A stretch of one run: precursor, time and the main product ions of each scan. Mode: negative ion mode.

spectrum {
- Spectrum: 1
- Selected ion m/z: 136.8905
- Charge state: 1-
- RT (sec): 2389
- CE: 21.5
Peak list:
mz:93.0331 ab:145
mz:136.8906 ab:999
}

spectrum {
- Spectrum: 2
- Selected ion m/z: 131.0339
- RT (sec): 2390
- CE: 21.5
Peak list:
mz:85.0644 ab:74
mz:87.0437 ab:177
mz:98.9377 ab:51
mz:99.9244 ab:276
mz:113.9249 ab:999
mz:131.0339 ab:88
}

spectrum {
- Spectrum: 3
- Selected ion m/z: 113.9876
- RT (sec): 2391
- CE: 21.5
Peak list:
mz:53.9917 ab:45
mz:68.9942 ab:712
mz:69.9975 ab:724
mz:97.9298 ab:999
mz:113.9877 ab:159
}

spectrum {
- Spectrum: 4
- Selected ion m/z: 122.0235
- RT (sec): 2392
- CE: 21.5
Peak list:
mz:71.0610 ab:174
mz:71.0666 ab:360
mz:71.0701 ab:222
mz:94.0285 ab:369
mz:122.0235 ab:999
}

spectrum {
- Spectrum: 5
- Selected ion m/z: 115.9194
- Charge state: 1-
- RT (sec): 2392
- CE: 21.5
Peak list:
mz:70.7826 ab:17
mz:99.9243 ab:111
mz:115.9194 ab:999
}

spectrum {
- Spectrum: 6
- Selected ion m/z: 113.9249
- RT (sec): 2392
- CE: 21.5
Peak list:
mz:68.9942 ab:87
mz:69.9976 ab:72
mz:97.9299 ab:132
mz:113.9249 ab:999
}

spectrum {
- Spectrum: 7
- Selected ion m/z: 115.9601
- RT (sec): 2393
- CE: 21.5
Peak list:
mz:99.9243 ab:999
}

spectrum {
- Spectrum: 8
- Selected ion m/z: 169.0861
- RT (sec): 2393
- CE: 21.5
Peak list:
mz:70.9566 ab:363
mz:71.0484 ab:66
mz:80.0386 ab:68
mz:97.0643 ab:85
mz:125.0597 ab:164
mz:125.0960 ab:999
mz:155.0332 ab:70
mz:169.0860 ab:519
}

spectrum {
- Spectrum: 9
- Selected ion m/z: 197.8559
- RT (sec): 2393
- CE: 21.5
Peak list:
mz:99.9249 ab:27
mz:154.8948 ab:32
mz:182.1521 ab:26
mz:197.8559 ab:999
}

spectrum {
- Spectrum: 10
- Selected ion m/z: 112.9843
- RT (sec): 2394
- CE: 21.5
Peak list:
mz:68.9942 ab:999
mz:112.9842 ab:93
}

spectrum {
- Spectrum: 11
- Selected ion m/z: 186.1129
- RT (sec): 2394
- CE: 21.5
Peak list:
mz:76.0954 ab:33
mz:99.9242 ab:54
mz:125.0960 ab:689
mz:132.0864 ab:34
mz:142.8971 ab:125
mz:158.8922 ab:252
mz:186.1128 ab:999
}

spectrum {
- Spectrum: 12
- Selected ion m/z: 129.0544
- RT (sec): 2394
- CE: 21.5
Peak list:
mz:70.9212 ab:853
mz:84.9372 ab:176
mz:84.9837 ab:999
mz:85.0277 ab:284
mz:99.9241 ab:772
mz:129.0545 ab:284
}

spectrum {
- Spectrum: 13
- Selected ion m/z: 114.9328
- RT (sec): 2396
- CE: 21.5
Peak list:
mz:68.9943 ab:47
mz:71.0616 ab:46
mz:97.9300 ab:117
mz:99.9243 ab:860
mz:114.9327 ab:999
}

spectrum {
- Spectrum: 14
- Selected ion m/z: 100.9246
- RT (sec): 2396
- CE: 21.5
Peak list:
mz:83.9292 ab:24
mz:100.9246 ab:999
}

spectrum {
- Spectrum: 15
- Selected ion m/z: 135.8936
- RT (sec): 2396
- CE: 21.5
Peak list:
mz:54.9016 ab:41
mz:70.0411 ab:275
mz:70.0452 ab:73
mz:93.0330 ab:58
mz:99.9244 ab:86
mz:135.8935 ab:999
}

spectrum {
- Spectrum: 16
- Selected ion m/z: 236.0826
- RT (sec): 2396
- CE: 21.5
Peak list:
mz:87.9238 ab:109
mz:91.9299 ab:270
mz:96.9897 ab:103
mz:103.9189 ab:306
mz:145.9292 ab:153
mz:149.9535 ab:102
mz:174.0090 ab:109
mz:176.0244 ab:807
mz:178.0400 ab:999
mz:190.9276 ab:174
mz:200.8504 ab:109
mz:216.2646 ab:109
mz:236.0832 ab:231
}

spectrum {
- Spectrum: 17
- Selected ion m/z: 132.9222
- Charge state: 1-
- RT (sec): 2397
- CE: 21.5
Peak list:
mz:69.8790 ab:40
mz:100.9321 ab:95
mz:115.9193 ab:999
mz:116.9197 ab:45
mz:132.9221 ab:196
}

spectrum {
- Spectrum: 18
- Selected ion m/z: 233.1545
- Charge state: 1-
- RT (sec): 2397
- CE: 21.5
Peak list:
mz:54.0390 ab:9
mz:186.9463 ab:11
mz:188.9425 ab:17
mz:233.1543 ab:999
}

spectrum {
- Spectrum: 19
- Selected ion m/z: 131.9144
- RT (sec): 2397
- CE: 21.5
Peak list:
mz:69.4502 ab:72
mz:99.9244 ab:67
mz:100.9322 ab:71
mz:115.9193 ab:999
}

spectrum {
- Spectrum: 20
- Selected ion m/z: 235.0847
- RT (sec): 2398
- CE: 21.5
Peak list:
mz:90.9321 ab:525
mz:103.9187 ab:459
mz:106.9271 ab:450
mz:134.8940 ab:541
mz:145.0159 ab:770
mz:146.9591 ab:578
mz:153.1894 ab:283
mz:199.8504 ab:999
}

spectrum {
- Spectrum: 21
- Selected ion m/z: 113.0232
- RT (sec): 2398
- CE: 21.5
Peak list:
mz:68.9942 ab:999
}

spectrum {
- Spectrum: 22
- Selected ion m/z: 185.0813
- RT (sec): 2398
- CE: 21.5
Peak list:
mz:69.9337 ab:79
mz:71.0632 ab:242
mz:71.0681 ab:194
mz:71.0714 ab:188
mz:99.9243 ab:188
mz:100.8982 ab:85
mz:123.0807 ab:129
mz:125.0957 ab:156
mz:140.8981 ab:549
mz:141.0910 ab:540
mz:156.8938 ab:999
mz:185.0812 ab:632
}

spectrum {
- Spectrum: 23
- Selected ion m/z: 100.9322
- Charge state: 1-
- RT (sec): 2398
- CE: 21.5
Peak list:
mz:99.9243 ab:246
mz:100.9017 ab:7
mz:100.9247 ab:210
mz:100.9321 ab:999
mz:100.9660 ab:6
}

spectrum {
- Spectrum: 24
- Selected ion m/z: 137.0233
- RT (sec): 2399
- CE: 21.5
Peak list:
mz:52.9711 ab:134
mz:70.9919 ab:359
mz:70.9961 ab:256
mz:76.0004 ab:119
mz:93.0331 ab:947
mz:137.0235 ab:999
}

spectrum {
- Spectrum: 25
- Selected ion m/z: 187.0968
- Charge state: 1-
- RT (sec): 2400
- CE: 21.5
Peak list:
mz:99.9243 ab:46
mz:113.9252 ab:32
mz:125.0958 ab:480
mz:126.0992 ab:28
mz:142.8968 ab:102
mz:143.8977 ab:90
mz:158.8923 ab:131
mz:159.8926 ab:166
mz:187.0968 ab:999
}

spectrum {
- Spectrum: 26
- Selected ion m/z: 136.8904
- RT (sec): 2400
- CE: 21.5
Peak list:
mz:57.0318 ab:14
mz:70.0435 ab:162
mz:93.0330 ab:99
mz:136.8905 ab:999
}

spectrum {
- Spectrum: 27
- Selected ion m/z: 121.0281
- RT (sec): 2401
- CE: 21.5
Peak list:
mz:83.9820 ab:36
mz:94.0281 ab:57
mz:110.9579 ab:36
mz:121.0281 ab:999
}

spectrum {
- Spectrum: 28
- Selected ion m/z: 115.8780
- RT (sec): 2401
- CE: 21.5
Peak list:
mz:70.9566 ab:72
mz:70.9609 ab:47
mz:99.9243 ab:999
}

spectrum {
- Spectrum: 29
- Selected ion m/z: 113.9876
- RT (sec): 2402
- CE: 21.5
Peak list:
mz:56.0445 ab:42
mz:68.9943 ab:645
mz:69.9976 ab:573
mz:97.9298 ab:999
mz:100.9106 ab:44
mz:113.9876 ab:91
}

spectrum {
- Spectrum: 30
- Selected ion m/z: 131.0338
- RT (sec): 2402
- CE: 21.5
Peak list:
mz:85.0645 ab:62
mz:87.0438 ab:189
mz:98.9380 ab:66
mz:99.9244 ab:241
mz:113.9249 ab:999
mz:131.0337 ab:79
}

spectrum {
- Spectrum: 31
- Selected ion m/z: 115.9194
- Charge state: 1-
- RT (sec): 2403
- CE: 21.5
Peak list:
mz:99.9243 ab:104
mz:115.9194 ab:999
}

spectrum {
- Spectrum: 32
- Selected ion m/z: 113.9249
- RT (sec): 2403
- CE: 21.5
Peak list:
mz:52.9429 ab:7
mz:68.9943 ab:96
mz:69.9976 ab:98
mz:70.9855 ab:6
mz:97.9299 ab:112
mz:113.9249 ab:999
}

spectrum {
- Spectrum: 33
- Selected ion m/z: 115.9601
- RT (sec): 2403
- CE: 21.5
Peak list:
mz:99.9244 ab:999
}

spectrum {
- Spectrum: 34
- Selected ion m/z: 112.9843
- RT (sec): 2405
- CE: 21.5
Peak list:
mz:68.9943 ab:999
mz:112.9843 ab:92
}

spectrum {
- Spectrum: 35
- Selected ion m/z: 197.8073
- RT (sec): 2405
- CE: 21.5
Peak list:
mz:97.9301 ab:41
mz:141.9949 ab:24
mz:160.8410 ab:84
mz:162.8380 ab:260
mz:197.8074 ab:999
}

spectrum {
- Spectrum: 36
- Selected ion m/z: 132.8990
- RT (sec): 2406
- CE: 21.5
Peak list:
mz:100.9322 ab:78
mz:115.9194 ab:999
}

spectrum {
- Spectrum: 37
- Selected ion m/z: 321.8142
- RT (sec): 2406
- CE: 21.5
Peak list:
mz:71.0562 ab:193
mz:71.0611 ab:377
mz:71.0667 ab:757
mz:71.0702 ab:379
mz:162.8380 ab:999
mz:191.1938 ab:210
mz:227.7954 ab:567
mz:237.1348 ab:195
mz:243.8075 ab:204
mz:252.8655 ab:193
mz:312.0729 ab:197
}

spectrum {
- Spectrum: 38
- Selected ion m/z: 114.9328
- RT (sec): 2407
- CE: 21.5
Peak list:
mz:68.9943 ab:49
mz:71.0601 ab:35
mz:97.9299 ab:115
mz:99.9243 ab:796
mz:114.9328 ab:999
}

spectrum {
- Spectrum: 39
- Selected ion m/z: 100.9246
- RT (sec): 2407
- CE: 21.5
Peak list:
mz:99.9244 ab:279
mz:100.9247 ab:258
mz:100.9322 ab:999
mz:100.9646 ab:5
}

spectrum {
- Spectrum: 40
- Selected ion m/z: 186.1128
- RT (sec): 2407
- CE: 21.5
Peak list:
mz:125.0958 ab:677
mz:142.8969 ab:114
mz:158.8920 ab:149
mz:169.0856 ab:29
mz:181.7861 ab:29
mz:186.1128 ab:999
}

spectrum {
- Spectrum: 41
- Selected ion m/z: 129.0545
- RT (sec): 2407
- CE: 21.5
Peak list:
mz:84.9835 ab:999
mz:85.0280 ab:356
mz:85.9608 ab:149
mz:97.9295 ab:230
mz:99.9244 ab:790
mz:129.0545 ab:292
}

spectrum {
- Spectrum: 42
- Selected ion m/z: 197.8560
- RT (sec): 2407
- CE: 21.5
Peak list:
mz:65.9632 ab:28
mz:162.8376 ab:84
mz:197.8558 ab:999
}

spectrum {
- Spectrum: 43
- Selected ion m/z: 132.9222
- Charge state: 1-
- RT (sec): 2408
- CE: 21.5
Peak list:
mz:100.9322 ab:83
mz:115.9194 ab:999
mz:116.9195 ab:56
mz:132.9222 ab:169
}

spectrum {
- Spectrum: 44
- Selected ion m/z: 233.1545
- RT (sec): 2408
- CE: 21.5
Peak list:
mz:67.0113 ab:10
mz:70.8875 ab:50
mz:83.0485 ab:18
mz:167.0112 ab:11
mz:186.9454 ab:11
mz:188.9415 ab:17
mz:233.1543 ab:999
}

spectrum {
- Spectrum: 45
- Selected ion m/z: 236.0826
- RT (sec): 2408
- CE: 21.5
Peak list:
mz:85.0286 ab:129
mz:91.9298 ab:221
mz:103.9187 ab:392
mz:145.9292 ab:159
mz:146.9372 ab:151
mz:174.0095 ab:204
mz:176.0242 ab:957
mz:178.0398 ab:999
mz:190.9277 ab:164
mz:199.8500 ab:227
mz:236.0830 ab:336
}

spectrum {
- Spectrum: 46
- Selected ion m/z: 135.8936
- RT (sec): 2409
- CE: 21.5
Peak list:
mz:66.9987 ab:28
mz:93.0331 ab:42
mz:99.9245 ab:84
mz:135.8936 ab:999
}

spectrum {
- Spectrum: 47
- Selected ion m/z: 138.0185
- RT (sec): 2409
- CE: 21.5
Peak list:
mz:70.8890 ab:229
mz:73.0059 ab:38
mz:79.9030 ab:46
mz:108.0203 ab:107
mz:138.0185 ab:999
}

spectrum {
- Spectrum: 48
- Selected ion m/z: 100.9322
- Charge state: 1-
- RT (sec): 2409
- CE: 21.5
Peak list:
mz:70.2033 ab:24
mz:100.9322 ab:999
}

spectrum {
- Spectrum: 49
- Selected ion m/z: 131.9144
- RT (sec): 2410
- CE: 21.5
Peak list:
mz:99.9244 ab:65
mz:100.9322 ab:64
mz:115.9194 ab:999
}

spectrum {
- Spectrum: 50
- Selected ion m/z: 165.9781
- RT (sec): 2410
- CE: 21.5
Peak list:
mz:71.0350 ab:44
mz:71.0392 ab:44
mz:136.8905 ab:16
mz:165.9781 ab:999
}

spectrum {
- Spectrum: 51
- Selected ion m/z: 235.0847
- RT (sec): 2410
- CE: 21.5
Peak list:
mz:90.9322 ab:172
mz:103.9189 ab:202
mz:134.8936 ab:333
mz:145.0158 ab:398
mz:146.9588 ab:280
mz:178.0395 ab:183
mz:199.8500 ab:999
}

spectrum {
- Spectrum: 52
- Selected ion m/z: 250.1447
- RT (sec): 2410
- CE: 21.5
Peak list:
mz:71.0631 ab:74
mz:71.0679 ab:63
mz:71.0712 ab:84
mz:73.9751 ab:32
mz:103.9189 ab:75
mz:204.9810 ab:54
mz:228.2865 ab:38
mz:237.2286 ab:38
mz:250.1445 ab:999
}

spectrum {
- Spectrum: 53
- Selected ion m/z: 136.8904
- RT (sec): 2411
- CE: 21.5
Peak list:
mz:60.9155 ab:10
mz:79.9469 ab:10
mz:93.0331 ab:104
mz:116.9915 ab:10
mz:136.8905 ab:999
}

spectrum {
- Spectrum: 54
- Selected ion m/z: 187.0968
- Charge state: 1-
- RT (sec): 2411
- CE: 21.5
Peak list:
mz:99.9244 ab:34
mz:125.0959 ab:463
mz:126.0995 ab:34
mz:142.8970 ab:77
mz:143.8979 ab:70
mz:158.8927 ab:90
mz:159.8925 ab:130
mz:169.0851 ab:20
mz:187.0969 ab:999
}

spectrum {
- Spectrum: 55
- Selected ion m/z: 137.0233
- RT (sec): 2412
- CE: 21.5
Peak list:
mz:71.0614 ab:169
mz:71.0661 ab:426
mz:71.0697 ab:305
mz:93.0331 ab:934
mz:137.0233 ab:999
}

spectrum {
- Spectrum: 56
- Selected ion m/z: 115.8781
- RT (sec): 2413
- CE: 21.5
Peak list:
mz:99.9243 ab:999
mz:115.8783 ab:57
}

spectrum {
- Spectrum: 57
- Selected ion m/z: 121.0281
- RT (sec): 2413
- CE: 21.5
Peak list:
mz:71.9230 ab:34
mz:89.0881 ab:42
mz:94.0285 ab:58
mz:121.0282 ab:999
}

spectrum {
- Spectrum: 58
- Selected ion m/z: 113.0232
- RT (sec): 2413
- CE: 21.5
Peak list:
mz:68.9943 ab:999
}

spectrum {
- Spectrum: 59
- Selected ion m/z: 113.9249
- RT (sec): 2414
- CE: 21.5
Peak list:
mz:68.9943 ab:83
mz:69.9977 ab:67
mz:97.9299 ab:116
mz:113.9249 ab:999
}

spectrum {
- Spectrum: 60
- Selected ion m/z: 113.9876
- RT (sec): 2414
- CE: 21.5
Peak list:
mz:68.9942 ab:736
mz:69.9976 ab:623
mz:90.9505 ab:43
mz:97.9298 ab:999
mz:113.9876 ab:159
}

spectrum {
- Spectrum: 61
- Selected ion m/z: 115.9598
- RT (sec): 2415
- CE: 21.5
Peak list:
mz:99.9244 ab:999
mz:115.9591 ab:43
}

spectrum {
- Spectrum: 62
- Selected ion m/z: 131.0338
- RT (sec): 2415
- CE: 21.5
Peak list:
mz:70.9384 ab:81
mz:70.9427 ab:79
mz:85.0643 ab:72
mz:87.0437 ab:473
mz:98.9375 ab:50
mz:99.9243 ab:323
mz:113.9249 ab:999
mz:131.0338 ab:195
}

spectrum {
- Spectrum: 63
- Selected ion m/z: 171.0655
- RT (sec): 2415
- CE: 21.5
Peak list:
mz:71.0645 ab:305
mz:71.0687 ab:192
mz:71.0718 ab:105
mz:111.0801 ab:81
mz:126.9478 ab:75
mz:127.0753 ab:999
mz:127.1116 ab:121
mz:171.0656 ab:317
}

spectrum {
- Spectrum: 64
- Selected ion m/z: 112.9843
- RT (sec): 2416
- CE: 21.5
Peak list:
mz:68.9943 ab:999
mz:112.9843 ab:101
}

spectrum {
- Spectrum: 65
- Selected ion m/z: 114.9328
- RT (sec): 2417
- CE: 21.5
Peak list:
mz:68.9943 ab:46
mz:71.0620 ab:43
mz:97.9298 ab:107
mz:99.9244 ab:764
mz:114.9328 ab:999
}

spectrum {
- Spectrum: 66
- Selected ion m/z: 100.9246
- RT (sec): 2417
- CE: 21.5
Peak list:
mz:99.9244 ab:288
mz:100.9247 ab:245
mz:100.9322 ab:999
mz:100.9667 ab:6
}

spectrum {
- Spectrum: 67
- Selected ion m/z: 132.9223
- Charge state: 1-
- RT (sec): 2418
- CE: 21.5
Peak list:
mz:100.9322 ab:103
mz:115.9194 ab:999
mz:116.9195 ab:41
mz:132.9222 ab:207
}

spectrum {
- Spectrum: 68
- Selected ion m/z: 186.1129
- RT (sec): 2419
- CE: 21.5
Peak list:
mz:53.0035 ab:39
mz:70.9207 ab:196
mz:99.9240 ab:65
mz:125.0958 ab:579
mz:142.8972 ab:85
mz:158.8920 ab:142
mz:186.1128 ab:999
}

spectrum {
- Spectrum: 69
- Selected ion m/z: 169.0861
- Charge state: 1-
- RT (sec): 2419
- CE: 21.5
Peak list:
mz:71.0487 ab:77
mz:125.0592 ab:138
mz:125.0958 ab:999
mz:148.1445 ab:77
mz:169.0861 ab:389
}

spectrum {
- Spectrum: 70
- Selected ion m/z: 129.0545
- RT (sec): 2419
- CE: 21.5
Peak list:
mz:84.9374 ab:210
mz:84.9836 ab:989
mz:85.0281 ab:512
mz:99.9243 ab:999
mz:129.0541 ab:471
}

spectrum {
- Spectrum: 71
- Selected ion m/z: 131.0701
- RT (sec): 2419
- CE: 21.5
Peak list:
mz:71.0082 ab:71
mz:71.0123 ab:109
mz:85.0644 ab:79
mz:87.0437 ab:170
mz:98.9378 ab:57
mz:99.9243 ab:275
mz:113.9249 ab:999
mz:131.0701 ab:101
}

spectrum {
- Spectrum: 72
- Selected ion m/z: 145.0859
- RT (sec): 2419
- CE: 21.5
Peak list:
mz:99.9241 ab:68
mz:100.9322 ab:818
mz:101.9323 ab:77
mz:115.9194 ab:999
mz:116.9194 ab:98
mz:116.9272 ab:47
}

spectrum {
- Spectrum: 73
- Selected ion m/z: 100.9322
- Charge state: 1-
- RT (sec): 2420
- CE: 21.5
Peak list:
mz:99.9243 ab:276
mz:100.8981 ab:5
mz:100.9247 ab:233
mz:100.9322 ab:999
}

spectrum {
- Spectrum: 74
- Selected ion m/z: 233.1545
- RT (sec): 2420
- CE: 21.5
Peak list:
mz:61.7164 ab:12
mz:70.8890 ab:59
mz:97.3122 ab:10
mz:143.5935 ab:11
mz:233.1543 ab:999
}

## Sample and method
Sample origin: Solanum lycopersicum
MS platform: Thermo Q Exactive Plus Orbitrap
Method: C30 reversed phase, negative mode
Treatment: hypoxia (48 h waterlogging)
Strain: Moneymaker
Material: roots
Extract: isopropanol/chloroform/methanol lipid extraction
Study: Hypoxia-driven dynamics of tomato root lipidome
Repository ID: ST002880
